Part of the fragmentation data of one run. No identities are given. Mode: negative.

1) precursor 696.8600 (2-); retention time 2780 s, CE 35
(482.349 25.1%)
(519.497 4.2%)
(616.439 5.6%)
(667.225 18.3%)
(675.946 10.0%)
(676.548 4.7%)
(679.581 28.4%)
(688.135 100.0%)
(875.426 7.6%)
(893.534 12.7%)
(894.617 4.1%)

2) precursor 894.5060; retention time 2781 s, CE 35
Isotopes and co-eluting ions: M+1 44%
(294.198 31.2%)
(295.227 19.5%)
(390.318 25.6%)
(391.343 23.7%)
(408.345 91.7%)
(409.373 75.0%)
(410.412 6.2%)
(555.458 71.9%)
(556.432 100.0%)
(557.514 13.0%)
(651.521 9.7%)
(652.465 14.2%)
(670.550 7.4%)
(696.639 4.0%)
(697.541 4.1%)
(779.423 10.9%)
(780.451 57.3%)
(781.505 9.9%)
(851.656 12.2%)

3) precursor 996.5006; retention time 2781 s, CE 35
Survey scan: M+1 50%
(349.300 14.8%)
(369.229 35.3%)
(625.481 11.4%)
(626.383 11.7%)
(663.437 4.1%)
(694.586 4.0%)
(720.529 14.2%)
(738.481 6.6%)
(754.479 6.4%)
(821.573 36.0%)
(865.441 100.0%)
(934.586 8.2%)
(961.500 4.4%)
(978.583 35.9%)

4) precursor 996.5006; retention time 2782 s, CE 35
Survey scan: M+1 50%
(349.248 21.1%)
(350.272 6.7%)
(369.241 48.3%)
(370.277 5.5%)
(625.462 18.9%)
(626.460 21.5%)
(627.479 4.5%)
(663.385 4.9%)
(694.460 6.1%)
(720.419 11.4%)
(721.652 4.6%)
(738.455 8.6%)
(739.482 5.2%)
(754.504 4.7%)
(821.473 32.7%)
(822.503 16.4%)
(865.481 100.0%)
(866.514 47.9%)
(934.572 7.0%)
(961.733 4.6%)
(978.505 35.4%)
(979.526 17.1%)

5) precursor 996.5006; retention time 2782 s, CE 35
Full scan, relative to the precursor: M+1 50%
(349.384 21.2%)
(350.370 9.7%)
(369.248 36.4%)
(370.337 15.7%)
(608.354 6.5%)
(609.527 4.4%)
(625.537 8.1%)
(626.479 25.7%)
(627.453 14.3%)
(664.458 5.3%)
(720.405 6.5%)
(721.456 10.3%)
(739.648 7.4%)
(755.640 6.2%)
(822.301 34.2%)
(823.436 15.8%)
(865.606 20.4%)
(866.520 100.0%)
(867.455 32.3%)
(935.575 7.7%)
(962.537 5.1%)
(979.537 47.8%)
(980.522 11.5%)

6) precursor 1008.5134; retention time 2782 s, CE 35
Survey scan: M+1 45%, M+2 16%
(495.451 14.4%)
(892.552 7.1%)
(893.529 100.0%)
(990.457 7.4%)

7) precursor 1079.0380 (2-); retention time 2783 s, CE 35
(1057.131 100.0%)

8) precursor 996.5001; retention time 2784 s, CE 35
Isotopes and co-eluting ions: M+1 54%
(349.250 23.4%)
(350.283 5.3%)
(369.233 42.2%)
(370.323 4.2%)
(625.448 15.5%)
(626.356 21.3%)
(663.457 5.7%)
(694.619 4.1%)
(720.468 17.0%)
(721.493 4.5%)
(738.527 6.6%)
(739.480 4.6%)
(754.458 5.7%)
(821.453 32.8%)
(822.597 13.7%)
(865.447 100.0%)
(866.429 48.0%)
(934.749 6.6%)
(961.571 4.8%)
(978.529 35.6%)
(979.548 17.2%)

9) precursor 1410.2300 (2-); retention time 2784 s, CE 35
(787.581 13.2%)
(1006.718 9.2%)
(1145.740 23.4%)
(1242.613 96.3%)
(1243.599 22.9%)
(1279.315 5.1%)
(1284.694 5.7%)
(1287.660 6.3%)
(1288.280 6.4%)
(1301.768 5.4%)
(1328.281 4.9%)
(1333.711 11.2%)
(1334.773 7.1%)
(1336.191 10.4%)
(1336.934 25.7%)
(1345.484 100.0%)
(1353.682 6.3%)
(1370.563 14.0%)
(1371.705 7.7%)
(1380.051 7.3%)
(1388.098 7.2%)
(1388.837 60.7%)
(1391.989 20.3%)
(1392.851 18.9%)
(1429.732 11.9%)
(1430.727 15.8%)
(1447.656 4.9%)
(1485.717 6.4%)
(1516.780 4.9%)
(1540.733 8.4%)
(1541.735 9.1%)
(1558.702 68.7%)
(1559.809 29.8%)
(1576.710 13.4%)
(1656.931 8.0%)
(1884.976 7.4%)

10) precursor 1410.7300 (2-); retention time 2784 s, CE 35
(787.519 18.4%)
(1006.859 11.5%)
(1145.649 23.4%)
(1146.723 6.7%)
(1242.639 100.0%)
(1243.653 51.5%)
(1244.604 7.8%)
(1287.941 8.8%)
(1324.400 8.4%)
(1328.230 7.7%)
(1333.659 9.9%)
(1336.569 21.6%)
(1337.385 19.9%)
(1343.428 6.1%)
(1345.232 43.2%)
(1345.936 82.6%)
(1353.575 6.3%)
(1370.592 13.1%)
(1371.601 17.6%)
(1380.012 15.2%)
(1388.648 45.4%)
(1389.521 36.6%)
(1392.122 20.8%)
(1392.827 33.4%)
(1429.669 10.8%)
(1430.742 24.6%)
(1431.727 12.1%)
(1485.726 7.0%)
(1540.739 8.7%)
(1541.777 11.7%)
(1558.757 72.9%)
(1559.717 51.2%)
(1560.696 8.1%)
(1576.659 12.3%)
(1577.717 6.8%)
(1980.290 7.3%)

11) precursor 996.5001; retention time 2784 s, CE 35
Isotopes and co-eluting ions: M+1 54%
(349.300 17.7%)
(350.255 10.8%)
(369.256 33.0%)
(370.256 14.6%)
(608.562 4.3%)
(625.548 8.1%)
(626.453 16.5%)
(627.486 13.7%)
(664.432 6.2%)
(720.449 4.6%)
(721.472 12.3%)
(739.579 6.7%)
(755.469 4.5%)
(821.728 10.7%)
(822.527 34.2%)
(823.498 10.1%)
(865.591 20.8%)
(866.508 100.0%)
(867.468 32.0%)
(935.559 7.3%)
(979.473 47.4%)
(980.557 13.9%)

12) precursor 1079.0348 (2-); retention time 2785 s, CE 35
(1057.225 100.0%)
(1058.064 6.4%)
(1823.795 4.6%)
(1949.594 68.5%)
(1968.000 30.1%)
(1997.582 33.6%)

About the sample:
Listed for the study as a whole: food metagenome, blank sample
Instrument: LTQ-FT (Thermo Fisher Scientific)
Sample: organism: food metagenome; food: Cheese (Parmesan)
Data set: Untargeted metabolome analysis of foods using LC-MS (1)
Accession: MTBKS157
